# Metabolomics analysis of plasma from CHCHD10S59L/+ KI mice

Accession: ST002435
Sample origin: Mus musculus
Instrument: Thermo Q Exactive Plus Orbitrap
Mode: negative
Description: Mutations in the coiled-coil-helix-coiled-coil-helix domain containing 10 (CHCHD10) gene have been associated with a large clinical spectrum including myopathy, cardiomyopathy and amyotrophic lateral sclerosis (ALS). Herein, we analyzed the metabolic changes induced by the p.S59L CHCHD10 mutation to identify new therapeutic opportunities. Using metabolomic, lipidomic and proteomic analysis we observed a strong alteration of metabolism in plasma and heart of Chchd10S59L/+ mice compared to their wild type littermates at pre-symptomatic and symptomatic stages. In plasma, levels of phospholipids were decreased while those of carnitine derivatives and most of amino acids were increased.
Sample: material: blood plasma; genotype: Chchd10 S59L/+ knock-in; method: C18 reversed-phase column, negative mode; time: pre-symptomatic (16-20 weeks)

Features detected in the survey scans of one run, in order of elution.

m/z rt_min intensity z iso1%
242.944 8.50 6.1e5 - -
215.002 8.50 5.3e5 1 8
495.120 8.51 1.7e5 - -
146.960 8.51 3.8e5 - -
260.054 8.51 9.8e5 1 11
118.926 8.51 2.9e5 - -
175.959 8.52 1.7e5 - -
146.960 8.53 3.9e5 - -
225.113 8.53 1.1e6 1 14
157.011 8.53 2.5e5 - -
291.019 8.54 3.5e5 1 15
240.085 8.54 1.0e6 1 11
266.995 8.54 5.2e5 1 13
426.191 8.54 2.2e5 1 27
219.030 8.55 2.5e5 - -
247.119 8.56 2.0e5 1 14
113.925 8.57 6.9e5 - -
242.104 8.57 4.2e5 - -
243.135 8.57 1.8e5 - -
372.193 8.57 1.8e5 1 32
283.130 8.57 3.9e5 1 18
180.972 8.57 3.7e5 - -
310.931 8.57 2.4e5 - -
99.925 8.58 1.0e6 - -
187.097 8.58 4.1e5 1 13
160.976 8.58 2.6e5 - -
240.124 8.58 2.1e5 - -
383.193 8.59 2.0e5 1 26
429.083 8.59 6.6e5 - -
288.145 8.60 2.9e5 - -
258.146 8.60 2.6e5 - -
272.054 8.61 3.4e5 - -
315.042 8.61 2.6e5 - -
289.093 8.61 1.8e5 - -
384.059 8.61 3.1e5 - -
61.987 8.62 7.9e5 - -
377.136 8.62 7.1e5 - -
114.933 8.63 9.5e5 - -
472.151 8.63 8.4e5 - -
226.108 8.63 7.3e5 - -
